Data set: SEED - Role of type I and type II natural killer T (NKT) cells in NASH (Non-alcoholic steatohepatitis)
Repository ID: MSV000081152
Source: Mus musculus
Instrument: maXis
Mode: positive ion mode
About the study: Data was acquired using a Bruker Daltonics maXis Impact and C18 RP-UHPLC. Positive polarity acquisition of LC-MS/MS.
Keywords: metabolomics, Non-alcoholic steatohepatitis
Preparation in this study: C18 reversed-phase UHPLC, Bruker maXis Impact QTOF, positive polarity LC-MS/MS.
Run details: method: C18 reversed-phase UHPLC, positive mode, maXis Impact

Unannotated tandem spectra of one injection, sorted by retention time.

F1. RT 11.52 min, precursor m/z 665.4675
M/Z & rel. int. \\
663.4806 & 15 \\
663.4439 & 12 \\
651.7801 & 15 \\
651.4520 & 15 \\
533.3336 & 9 \\
505.3414 & 13 \\
475.2947 & 18 \\
467.8242 & 10 \\
447.3039 & 19 \\
417.2583 & 16 \\
409.2773 & 14 \\
394.2549 & 9 \\
389.2649 & 10 \\
233.1775 & 11 \\
229.1489 & 10 \\
226.9545 & 100 \\
203.1306 & 24 \\
158.9671 & 67 \\
117.0928 & 23 \\
99.0822 & 10 \\
90.9774 & 17 \\
87.0457 & 55 \\

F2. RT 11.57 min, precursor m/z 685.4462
M/Z & rel. int. \\
685.4474 & 100 \\
683.4581 & 4 \\
667.7971 & 2 \\
667.4601 & 5 \\
667.1158 & 1 \\
666.7858 & 3 \\
665.4681 & 2 \\
609.4127 & 1 \\
553.3387 & 1 \\
552.3376 & 1 \\
497.2756 & 2 \\
243.9455 & 2 \\
226.9548 & 5 \\
216.9256 & 2 \\
175.0354 & 2 \\
158.9641 & 2 \\

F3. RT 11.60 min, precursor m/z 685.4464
M/Z & rel. int. \\
685.4470 & 100 \\
683.4617 & 2 \\
667.8012 & 2 \\
667.4703 & 1 \\
665.4765 & 1 \\
609.3981 & 1 \\
496.2752 & 1 \\
226.9550 & 4 \\
175.0377 & 1 \\
158.9664 & 1 \\
90.9775 & 1 \\

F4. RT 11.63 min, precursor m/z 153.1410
M/Z & rel. int. \\
153.1408 & 100 \\
125.1098 & 11 \\
124.0995 & 3 \\
111.0928 & 6 \\
96.0826 & 14 \\

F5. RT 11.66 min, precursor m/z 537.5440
M/Z & rel. int. \\
300.3158 & 4 \\
299.3096 & 22 \\
283.2870 & 17 \\
282.2837 & 100 \\
281.3004 & 13 \\

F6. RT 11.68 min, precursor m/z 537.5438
M/Z & rel. int. \\
300.3130 & 5 \\
299.3100 & 16 \\
283.2867 & 22 \\
282.2839 & 100 \\
281.2992 & 14 \\

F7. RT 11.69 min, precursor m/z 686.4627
M/Z & rel. int. \\
686.4646 & 100 \\
684.9563 & 4 \\
683.9589 & 3 \\
683.4542 & 3 \\
671.4688 & 2 \\
670.8086 & 2 \\
668.1519 & 3 \\
667.7982 & 5 \\
667.4570 & 5 \\
666.7717 & 3 \\
533.3487 & 2 \\
457.2986 & 3 \\
417.2481 & 5 \\
365.2227 & 3 \\
319.2158 & 3 \\
226.9534 & 5 \\
216.9253 & 4 \\
203.1314 & 4 \\
158.9665 & 4 \\
145.0874 & 3 \\
87.0454 & 12 \\
81.0319 & 3 \\

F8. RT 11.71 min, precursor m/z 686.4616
M/Z & rel. int. \\
686.4646 & 100 \\
683.4630 & 6 \\
671.8049 & 3 \\
671.4665 & 4 \\
671.1365 & 4 \\
670.7928 & 4 \\
668.4717 & 3 \\
649.4194 & 3 \\
589.3807 & 3 \\
475.2946 & 3 \\
423.2737 & 3 \\
417.2496 & 4 \\
261.1750 & 5 \\
226.9525 & 9 \\
216.9242 & 3 \\
203.1307 & 5 \\
200.1245 & 4 \\
158.9688 & 3 \\
145.0879 & 4 \\
117.0935 & 4 \\
115.0763 & 3 \\
87.0457 & 23 \\

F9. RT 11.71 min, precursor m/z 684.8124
M/Z & rel. int. \\
671.4613 & 41 \\
671.1266 & 66 \\
670.8007 & 51 \\
452.2954 & 26 \\
423.2694 & 32 \\
233.1785 & 32 \\
226.9563 & 71 \\
216.9257 & 44 \\
203.1311 & 73 \\
175.1359 & 29 \\
158.9646 & 28 \\
115.0786 & 32 \\
99.0835 & 41 \\
90.9764 & 30 \\
87.0458 & 100 \\

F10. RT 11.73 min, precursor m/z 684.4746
M/Z & rel. int. \\
681.7944 & 23 \\
671.4691 & 24 \\
671.1290 & 54 \\
670.7939 & 43 \\
417.2498 & 25 \\
399.2379 & 23 \\
394.2513 & 29 \\
243.9455 & 35 \\
233.1761 & 21 \\
226.9540 & 67 \\
216.9226 & 27 \\
203.1304 & 49 \\
200.1226 & 67 \\
175.1374 & 25 \\
158.9651 & 29 \\
145.0925 & 31 \\
90.9778 & 27 \\
88.0494 & 22 \\
87.0451 & 100 \\
81.0334 & 45 \\

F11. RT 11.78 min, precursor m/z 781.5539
M/Z & rel. int. \\
779.5255 & 24 \\
778.9916 & 15 \\
768.2136 & 16 \\
767.5357 & 14 \\
765.5129 & 22 \\
764.5289 & 13 \\
764.1964 & 24 \\
763.5259 & 14 \\
510.8331 & 14 \\
261.1760 & 16 \\
233.1761 & 12 \\
229.1435 & 16 \\
226.9552 & 32 \\
216.9263 & 16 \\
203.1308 & 31 \\
200.1236 & 29 \\
158.9666 & 18 \\
157.1234 & 23 \\
117.0921 & 12 \\
87.0450 & 100 \\

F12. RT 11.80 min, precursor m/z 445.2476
M/Z & rel. int. \\
445.2476 & 100 \\
443.3402 & 20 \\
399.2444 & 22 \\
341.1967 & 7 \\
184.8914 & 6 \\
175.9558 & 5 \\
175.0381 & 5 \\
158.9668 & 9 \\
90.9773 & 11 \\

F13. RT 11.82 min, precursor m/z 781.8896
M/Z & rel. int. \\
779.5270 & 59 \\
768.1693 & 18 \\
767.8704 & 33 \\
759.1771 & 21 \\
417.2508 & 16 \\
341.1925 & 17 \\
261.1757 & 29 \\
233.1774 & 22 \\
229.1493 & 20 \\
226.9549 & 63 \\
203.1310 & 52 \\
200.1247 & 43 \\
175.1358 & 35 \\
158.9679 & 19 \\
145.0885 & 26 \\
87.0456 & 100 \\

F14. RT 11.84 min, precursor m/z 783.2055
M/Z & rel. int. \\
783.2041 & 100 \\
780.5255 & 7 \\
779.5319 & 6 \\
765.5328 & 4 \\
765.2150 & 5 \\
764.5334 & 6 \\
764.1988 & 4 \\
763.5270 & 5 \\
759.1676 & 5 \\
758.8480 & 5 \\
481.3148 & 4 \\
475.2927 & 5 \\
452.2874 & 4 \\
423.2681 & 6 \\
229.1477 & 4 \\
226.9543 & 16 \\
203.1304 & 11 \\
200.1245 & 4 \\
186.1278 & 5 \\
117.0927 & 4 \\
87.0455 & 22 \\
81.0296 & 5 \\

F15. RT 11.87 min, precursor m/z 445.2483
M/Z & rel. int. \\
445.2478 & 100 \\
443.3386 & 27 \\
400.2393 & 9 \\
399.2429 & 28 \\
341.2021 & 10 \\
199.0780 & 8 \\
176.0660 & 5 \\
175.0382 & 5 \\
158.9660 & 8 \\
90.9784 & 21 \\

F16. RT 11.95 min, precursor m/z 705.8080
M/Z & rel. int. \\
705.8072 & 100 \\
690.4764 & 6 \\
687.8118 & 4 \\
687.1410 & 6 \\
686.8120 & 6 \\
475.2957 & 6 \\
417.2467 & 5 \\
362.9238 & 4 \\
341.1961 & 4 \\
230.9904 & 4 \\
227.9536 & 4 \\
226.9535 & 75 \\
203.1310 & 5 \\
200.1250 & 4 \\
158.9649 & 19 \\
117.0914 & 4 \\
90.9765 & 12 \\
87.0442 & 15 \\

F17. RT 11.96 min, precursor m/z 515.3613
M/Z & rel. int. \\
515.3614 & 100 \\
513.4227 & 5 \\
513.3812 & 5 \\
243.9457 & 4 \\
242.9329 & 4 \\
226.9518 & 7 \\
184.8862 & 4 \\
175.0351 & 9 \\
158.9672 & 9 \\
107.9679 & 5 \\
90.9743 & 4 \\

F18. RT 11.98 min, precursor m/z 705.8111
M/Z & rel. int. \\
705.8093 & 100 \\
691.1472 & 3 \\
690.1403 & 6 \\
687.4771 & 6 \\
687.1448 & 5 \\
686.8043 & 5 \\
669.4437 & 3 \\
423.2636 & 3 \\
417.2486 & 4 \\
362.9270 & 5 \\
359.2169 & 3 \\
261.1704 & 4 \\
226.9529 & 40 \\
216.9250 & 3 \\
203.1293 & 5 \\
200.9527 & 3 \\
200.1223 & 5 \\
158.9652 & 10 \\
145.0878 & 3 \\
90.9779 & 4 \\
87.0452 & 14 \\
81.0327 & 3 \\

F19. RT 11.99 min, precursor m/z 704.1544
M/Z & rel. int. \\
701.4677 & 8 \\
690.4675 & 10 \\
690.1412 & 12 \\
687.1481 & 6 \\
686.8147 & 5 \\
591.3856 & 5 \\
475.2973 & 7 \\
452.2886 & 6 \\
362.9302 & 19 \\
341.2011 & 6 \\
294.9447 & 7 \\
230.9893 & 5 \\
227.9548 & 6 \\
226.9534 & 100 \\
203.1305 & 9 \\
200.1214 & 7 \\
158.9663 & 31 \\
157.1244 & 6 \\
145.0860 & 9 \\
117.0931 & 7 \\
88.0504 & 9 \\
87.0452 & 26 \\

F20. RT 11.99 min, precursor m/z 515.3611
M/Z & rel. int. \\
515.3589 & 100 \\
226.9545 & 6 \\
175.0357 & 8 \\
158.9638 & 16 \\
90.9780 & 9 \\

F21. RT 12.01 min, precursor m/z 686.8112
M/Z & rel. int. \\
686.8091 & 100 \\
684.4529 & 5 \\
683.9525 & 9 \\
683.4467 & 4 \\
679.4518 & 4 \\
621.4374 & 4 \\
563.3824 & 5 \\
554.3785 & 5 \\
505.3523 & 4 \\
496.3354 & 5 \\
467.3117 & 7 \\
438.2940 & 6 \\
409.2692 & 4 \\
390.2538 & 4 \\
389.2567 & 4 \\
331.2138 & 4 \\
226.9515 & 12 \\
216.9248 & 4 \\
158.9682 & 5 \\
117.0911 & 4 \\
90.9768 & 4 \\
87.0458 & 6 \\

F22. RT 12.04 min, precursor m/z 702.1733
M/Z & rel. int. \\
699.9528 & 13 \\
699.4587 & 50 \\
698.9636 & 53 \\
698.4578 & 27 \\
690.1487 & 8 \\
669.4476 & 9 \\
533.3328 & 7 \\
475.2873 & 9 \\
452.2917 & 7 \\
362.9256 & 9 \\
294.9377 & 10 \\
261.1762 & 9 \\
229.1379 & 9 \\
226.9535 & 100 \\
216.9272 & 7 \\
203.1303 & 19 \\
200.1240 & 9 \\
175.1329 & 13 \\
158.9643 & 45 \\
145.0841 & 7 \\
90.9783 & 15 \\
87.0448 & 55 \\

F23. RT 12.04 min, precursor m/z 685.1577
M/Z & rel. int. \\
683.4521 & 32 \\
467.8114 & 18 \\
243.9491 & 18 \\
226.9528 & 100 \\
216.9227 & 63 \\
158.9667 & 34 \\
117.0925 & 25 \\

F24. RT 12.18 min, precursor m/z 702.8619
M/Z & rel. int. \\
430.9164 & 7 \\
362.9271 & 14 \\
294.9392 & 6 \\
227.9568 & 5 \\
226.9525 & 100 \\
158.9647 & 22 \\
90.9770 & 6 \\
